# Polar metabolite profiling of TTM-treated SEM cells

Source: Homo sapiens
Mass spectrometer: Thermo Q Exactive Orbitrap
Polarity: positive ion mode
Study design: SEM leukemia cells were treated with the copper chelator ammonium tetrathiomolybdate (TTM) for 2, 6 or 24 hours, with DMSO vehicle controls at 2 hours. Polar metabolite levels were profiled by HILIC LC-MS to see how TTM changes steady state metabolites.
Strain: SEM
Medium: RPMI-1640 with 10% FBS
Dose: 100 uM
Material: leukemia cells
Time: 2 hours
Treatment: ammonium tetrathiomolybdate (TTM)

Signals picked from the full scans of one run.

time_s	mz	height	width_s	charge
523	222.098	1.5e7	15	1
523	178.072	4.1e6	18	1
523	242.066	1.7e6	16	1
523	335.083	1.3e6	31	-
523	363.071	1.2e6	14	-
524	350.109	1.4e6	33	-
525	90.055	6.8e6	13	1
525	282.119	4.9e6	25	1
525	218.114	3.6e6	29	-
525	94.062	1.7e6	12	-
525	129.066	1.2e6	12	-
526	333.087	3.0e7	32	1
526	250.093	5.2e6	32	-
526	247.093	5.2e6	15	1
526	170.045	1.5e6	63	1
529	268.103	9.2e6	23	-
529	336.091	4.7e6	30	-
529	155.046	3.7e6	12	1
529	173.056	2.5e6	13	-
529	408.115	2.3e6	22	-
529	355.069	1.9e6	63	-
536	170.058	5.8e6	24	1
536	348.071	2.5e6	13	1
536	228.111	1.6e6	14	-
537	664.118	7.3e6	14	1
537	102.128	1.5e6	72	1
538	120.066	1.4e7	16	1
538	101.071	1.6e6	6	-
539	146.093	7.9e6	14	1
540	123.056	1.5e6	21	-
541	312.093	2.6e6	29	-
541	201.051	1.9e6	12	-
541	219.062	1.3e6	13	-
542	147.077	1.5e8	17	1
542	130.050	1.2e8	16	1
542	84.045	8.3e6	15	1
542	171.077	3.0e6	18	1
542	101.071	2.2e6	6	-
544	126.022	1.7e7	14	1
544	131.054	6.1e6	17	-
544	205.130	1.6e6	15	-
545	147.071	1.3e6	14	-
545	130.045	1.1e6	12	-
545	148.074	1.1e6	16	-
546	169.059	1.1e6	16	-
547	249.109	6.5e6	22	1
547	122.097	2.4e6	428	-
549	74.097	6.5e6	121	-
550	139.123	3.7e6	35	-
552	133.061	9.9e6	14	1
552	342.104	1.4e6	17	1
553	263.088	4.2e6	15	1
553	190.072	2.7e6	15	1
555	90.055	3.0e6	15	1
557	363.093	1.2e6	22	1
559	233.077	2.7e6	17	-
561	104.071	1.6e6	20	-
563	104.107	6.1e6	6	-
563	118.087	4.4e6	21	-
563	298.114	3.8e6	22	-
564	290.099	6.0e6	14	1
566	192.087	6.0e6	30	1
568	84.045	1.1e7	6	1
568	136.061	3.2e6	8	-
569	162.077	3.4e7	21	1
569	180.087	9.3e6	18	1
569	74.097	6.0e6	8	-
569	144.066	5.3e6	20	1
569	156.077	3.9e6	58	-
569	252.108	2.0e6	30	1
570	148.061	2.2e8	13	1
570	102.055	1.0e7	14	1
570	106.050	6.6e6	18	1
570	165.089	6.6e6	56	-
570	154.075	3.1e6	13	-
570	76.040	2.7e6	14	-
570	216.064	1.2e6	13	-
571	118.080	1.2e6	55	-
574	206.056	2.5e6	41	-
574	186.078	1.9e6	39	-
574	213.099	1.3e6	48	-
575	399.145	9.9e6	16	1
575	270.149	3.4e6	65	1
576	262.051	1.1e7	41	1
576	367.140	7.5e6	14	1
576	200.056	2.1e6	68	-
577	125.000	1.5e6	38	-
580	176.104	1.6e6	13	-
580	159.077	1.6e6	14	-
580	118.050	1.2e6	17	-
582	104.107	2.9e7	17	1
582	136.061	2.6e7	16	1
582	139.123	3.4e6	17	-
583	688.137	2.6e6	16	1
583	134.045	2.5e6	13	1
583	176.056	1.8e6	13	-
584	74.097	5.1e6	18	-
584	527.053	1.8e6	16	1
584	306.076	1.1e6	12	-
585	505.071	4.7e7	14	1
585	508.075	7.3e6	14	1
585	328.124	4.5e6	24	1
585	184.065	1.6e6	37	-
587	184.074	2.4e8	40	1
587	220.082	4.6e6	23	-
587	178.072	2.2e6	47	1
587	242.127	1.6e6	39	-
587	194.067	1.3e6	26	-
587	398.083	1.3e6	13	-
590	184.081	1.2e6	29	-
591	428.038	4.6e6	20	1
592	275.088	1.2e6	16	-
594	250.093	4.7e6	15	1
600	205.082	3.7e6	16	1
600	166.064	1.2e6	16	-
602	166.072	1.8e8	23	1
602	104.107	2.9e7	17	-
602	120.066	6.9e6	22	1
602	608.091	3.0e6	15	-
602	773.154	1.0e6	13	1
604	204.087	1.7e6	24	1
607	318.083	1.1e6	18	1
615	114.092	1.2e6	69	-
616	118.087	3.4e6	497	-
616	217.082	1.3e6	13	-
617	131.118	1.1e6	34	-
619	238.093	8.3e6	24	1
619	254.088	5.5e6	59	1
619	284.098	5.3e6	15	1
619	230.066	4.5e6	58	1
620	102.128	1.4e6	365	-
620	293.099	1.3e6	65	1
623	314.109	6.2e6	21	1
625	263.124	3.4e6	12	1
627	207.062	1.1e6	20	-
629	308.098	1.7e6	46	-
629	128.035	1.2e6	19	-
632	236.077	9.8e6	15	1
632	275.088	1.3e6	22	1
636	224.077	4.3e6	74	-
636	272.077	3.2e6	14	1
636	338.109	1.5e6	35	1
637	266.088	3.1e6	53	1
637	278.088	1.7e6	49	1
642	508.005	2.6e7	17	1
643	529.973	1.0e6	17	1
645	529.987	1.1e6	27	1
649	206.066	8.2e6	20	1
649	197.093	2.0e6	36	-
649	136.062	1.3e6	17	-
649	142.050	1.2e6	23	-
649	261.072	1.1e6	23	-
650	330.104	3.4e6	15	1
650	358.135	2.9e6	14	1
650	277.056	1.3e6	14	-
650	282.082	1.0e6	24	-
653	335.059	2.6e6	15	1
653	405.010	2.3e6	15	1
653	584.091	1.3e6	16	1
653	136.062	1.1e6	9	-
653	219.051	1.0e6	14	-
654	210.061	3.6e6	12	1
654	368.120	2.3e6	30	1
654	342.140	1.3e6	20	1
654	274.056	1.1e6	16	-
658	180.051	2.0e6	12	-
658	294.083	1.4e6	32	1
664	191.067	1.4e6	16	-
665	258.061	1.2e6	32	1
666	264.072	1.5e7	14	1
668	166.072	6.2e6	31	-
669	169.098	3.7e6	35	-
669	362.120	1.4e6	14	1
674	365.070	1.6e6	13	1
674	307.067	1.3e6	14	1
675	360.114	1.7e6	15	1
675	388.146	1.7e6	15	1
675	305.099	1.5e6	14	1
675	251.088	1.5e6	23	-
680	260.041	1.3e6	13	1
693	278.088	1.3e7	13	1
699	117.114	1.3e6	61	-
706	484.977	4.3e6	18	1
706	502.004	2.7e6	19	1
711	215.017	1.3e6	12	1
713	74.097	7.6e6	118	-
713	180.087	6.8e6	81	1
713	162.077	6.0e6	82	1
713	199.108	5.8e6	55	1
722	250.056	1.9e6	15	1
723	483.993	2.7e6	20	1
727	74.097	7.4e6	8	-
734	74.097	8.0e6	12	-
757	74.097	8.0e6	20	-
760	524.000	2.5e6	20	-
773	259.129	1.0e6	48	1
774	74.097	8.6e6	8	-
777	74.097	8.8e6	6	-
780	229.119	1.6e6	33	-
782	74.097	9.1e6	11	-
784	155.082	2.5e6	59	-
793	74.097	9.7e6	17	-
810	215.103	2.3e6	40	-
815	367.136	5.8e6	14	1
816	322.077	1.1e7	14	1
816	344.060	7.4e6	15	1
816	360.034	1.5e6	15	1
816	304.067	1.1e6	14	1
820	74.097	8.8e6	30	-
831	185.093	1.6e6	36	1
831	147.113	1.4e6	26	1
834	155.127	2.8e6	26	-
834	137.104	1.4e6	24	-
854	245.114	2.1e6	28	-
859	74.097	9.5e6	30	-
867	175.119	6.5e7	28	1
867	185.128	1.9e7	29	-
885	74.097	8.2e6	7	-
913	74.097	7.9e6	6	-
930	74.097	9.0e6	13	-
941	113.071	1.2e7	91	1
942	74.097	9.5e6	5	-
945	185.093	3.6e6	5	-
945	144.983	1.4e6	370	1
945	147.077	1.3e6	5	-
950	74.097	9.8e6	5	-
964	74.097	9.8e6	5	-
969	74.097	1.1e7	7	-
984	74.097	9.6e6	7	-
986	74.097	1.1e7	26	-
1005	74.097	9.0e6	7	-
1036	74.097	1.0e7	8	-
1065	74.097	8.8e6	6	-
1067	74.097	1.0e7	22	-
1085	74.097	1.0e7	10	-
1089	74.097	1.1e7	6	1
1096	146.166	4.6e6	125	-
1096	139.123	2.2e6	250	-
1099	118.087	1.8e6	36	-
1103	130.958	1.7e6	6	-
1105	128.949	2.6e6	8	-
1105	128.947	1.2e6	11	-
1109	884.796	1.2e6	18	-
1109	234.077	1.2e6	37	-
1110	314.903	6.6e6	22	-
1110	420.868	3.1e6	21	1
1110	698.767	1.5e6	17	-
1110	826.742	1.4e6	18	-
1110	742.759	1.3e6	20	-
1111	128.954	4.2e8	25	1
1111	234.918	1.2e8	24	1
1111	274.911	1.2e8	22	1
1111	340.883	6.6e7	21	1
1111	380.875	4.4e7	21	1
1111	168.946	4.2e7	25	1
1111	446.847	2.8e7	20	1
1111	552.812	1.3e7	20	1
1111	402.883	1.2e7	21	-
1111	530.830	6.3e6	18	1
1111	508.848	6.0e6	21	1
1111	570.848	5.5e6	20	1
1111	636.794	5.3e6	17	1
1111	592.804	5.0e6	17	1
1111	614.812	4.7e6	20	1
1111	658.776	4.6e6	17	1
1111	676.812	4.5e6	18	-
1111	358.893	3.2e6	21	-
1111	720.777	2.8e6	17	-
1111	782.777	2.8e6	18	1
1111	526.885	2.7e6	21	1
1111	738.814	2.3e6	18	1
1111	804.760	2.0e6	17	-
1111	760.795	1.8e6	18	1
1111	764.740	1.7e6	17	1
1111	906.778	1.6e6	20	1
1112	486.840	1.5e7	20	1
1112	208.939	1.0e7	24	1
1112	486.866	5.6e6	21	-
1112	592.830	4.9e6	21	-
1112	654.831	4.2e6	21	1
1112	698.794	3.7e6	18	1
1112	822.796	2.3e6	17	1
1112	212.936	1.4e6	24	-
1112	928.761	1.1e6	20	-
1113	424.865	1.1e7	21	1
1113	464.884	3.9e6	22	-
1113	354.896	2.8e6	21	-
1114	128.949	2.9e6	15	-
1116	318.901	1.3e7	23	-
1117	296.919	5.6e6	24	-
1117	252.929	4.8e6	24	1
1117	548.867	3.1e6	20	1
1117	632.849	3.0e6	21	1
1117	380.901	2.4e6	23	-
1117	716.831	2.3e6	21	1
1117	800.814	1.9e6	17	-
1117	128.960	1.5e6	21	-
1126	128.949	1.6e6	13	-
1129	128.950	1.3e6	5	-
1131	74.097	9.2e6	27	-
1131	139.123	2.0e6	5	-
1135	118.087	1.5e6	5	-
1137	356.857	2.7e6	19	-
1137	396.849	1.9e6	16	1
1137	462.822	1.1e6	15	-
1139	250.892	7.3e6	21	1
1139	290.885	5.6e6	21	-
1141	144.928	3.9e7	25	1
1141	74.097	8.2e6	8	-
1141	184.921	3.6e6	21	-
1141	139.123	2.1e6	8	-
1141	250.052	1.4e6	42	1
1142	306.859	2.8e6	22	1
1142	372.831	1.5e6	25	1
1142	412.824	1.1e6	38	1
1145	78.956	3.0e6	12	-
1146	160.902	1.6e7	19	1
1146	266.866	4.1e6	21	1
1146	200.895	1.8e6	20	-
1146	322.833	1.2e6	24	-
1148	176.876	2.6e6	19	-
1148	94.930	1.8e6	20	-
1148	282.840	1.5e6	19	-
1155	139.123	2.4e6	54	-
1161	74.097	9.3e6	13	-
1162	118.087	2.1e6	66	-
1177	74.097	9.4e6	6	-
1179	74.097	8.5e6	10	-
1191	212.096	6.3e6	71	-
1196	74.097	9.8e6	16	-
